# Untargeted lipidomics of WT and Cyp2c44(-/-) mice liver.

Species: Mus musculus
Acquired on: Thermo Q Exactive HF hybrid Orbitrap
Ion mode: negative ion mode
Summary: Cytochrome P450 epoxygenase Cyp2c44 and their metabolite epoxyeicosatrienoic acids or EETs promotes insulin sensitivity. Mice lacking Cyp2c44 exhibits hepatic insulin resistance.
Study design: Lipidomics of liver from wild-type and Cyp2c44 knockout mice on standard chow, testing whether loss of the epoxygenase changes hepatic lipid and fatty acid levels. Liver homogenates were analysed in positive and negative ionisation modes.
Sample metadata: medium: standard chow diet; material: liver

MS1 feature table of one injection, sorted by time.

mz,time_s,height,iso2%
575.5052,468,4.8e5,-
587.4318,468,2.9e5,-
940.5339,468,2.8e5,-
623.4087,468,2.5e5,-
860.5585,468,1.8e5,-
717.4440,468,1.3e5,-
938.5931,469,1.0e6,-
493.4633,469,7.1e5,-
870.5867,469,7.0e5,-
648.4486,469,4.7e5,-
884.5625,469,3.2e5,-
829.4877,469,3.2e5,-
730.5026,469,1.5e5,-
563.5045,470,9.7e5,-
523.4737,470,7.5e5,-
814.5034,470,6.6e5,-
630.4768,470,6.1e5,-
636.4604,470,3.1e5,-
557.4581,470,2.6e5,-
493.3723,470,2.1e5,-
758.4769,471,1.2e6,-
1172.8903,471,8.7e5,-
633.4074,471,7.7e5,-
638.4404,471,7.3e5,-
864.5401,471,5.7e5,-
411.3851,471,5.6e5,-
655.4365,471,5.2e5,-
887.5061,471,4.9e5,-
574.3980,471,4.4e5,-
204.8806,471,3.5e5,-
571.0456,471,2.8e5,-
577.8874,471,2.6e5,-
204.8869,471,2.2e5,-
964.6494,471,2.0e5,-
574.7159,471,1.9e5,-
758.5336,471,1.7e5,-
574.5359,471,1.4e5,-
299.2598,471,1.1e5,-
577.4502,473,9.3e5,-
860.5463,473,7.9e5,-
610.4460,473,6.3e5,-
581.5150,473,5.5e5,-
629.4208,473,5.0e5,-
852.4808,473,3.6e5,-
574.4094,473,3.2e5,-
743.5101,473,2.3e5,-
828.5198,473,1.9e5,-
221.1185,473,1.5e5,-
872.5995,473,1.1e5,-
845.5350,474,1.7e6,-
607.3922,474,1.3e6,35
917.5394,474,1.2e6,-
804.4831,474,8.2e5,-
634.4104,474,7.3e5,-
773.5187,474,3.1e5,-
1588.0386,474,2.6e5,-
589.5208,474,2.4e5,-
790.5037,475,1.3e6,-
782.5348,475,7.7e5,-
600.4666,475,7.1e5,-
596.4360,475,6.5e5,-
766.5041,475,2.8e5,-
693.6035,475,2.6e5,-
437.4005,475,1.1e5,-
669.4954,476,7.5e5,21
621.5462,476,6.0e5,-
505.4634,476,4.7e5,-
966.5483,476,4.6e5,-
888.5330,476,3.1e5,-
649.5777,476,2.6e5,-
619.4220,476,2.4e5,-
297.2805,476,1.9e5,-
277.2176,476,1.8e5,-
727.5153,476,1.6e5,-
577.5199,477,1.6e6,-
579.5358,477,1.4e6,-
695.5108,477,7.6e5,-
595.5310,477,7.1e5,-
792.5190,477,6.9e5,-
607.4219,477,5.7e5,-
754.5041,477,4.1e5,-
697.4173,477,2.8e5,-
732.4621,477,2.3e5,-
717.4714,477,2.2e5,-
662.4639,478,4.7e5,-
892.5307,478,4.3e5,-
609.5468,478,4.2e5,-
814.5183,478,3.6e5,-
206.1372,478,2.7e5,-
661.5777,478,1.7e5,-
223.1341,478,1.4e5,-
901.5427,479,1.3e6,-
745.5051,479,8.9e5,14
916.5323,479,7.5e5,-
838.5189,479,5.7e5,-
714.5087,479,4.9e5,-
212.1372,479,4.8e5,-
522.3934,479,3.7e5,-
852.5601,479,3.4e5,-
764.4882,479,3.2e5,-
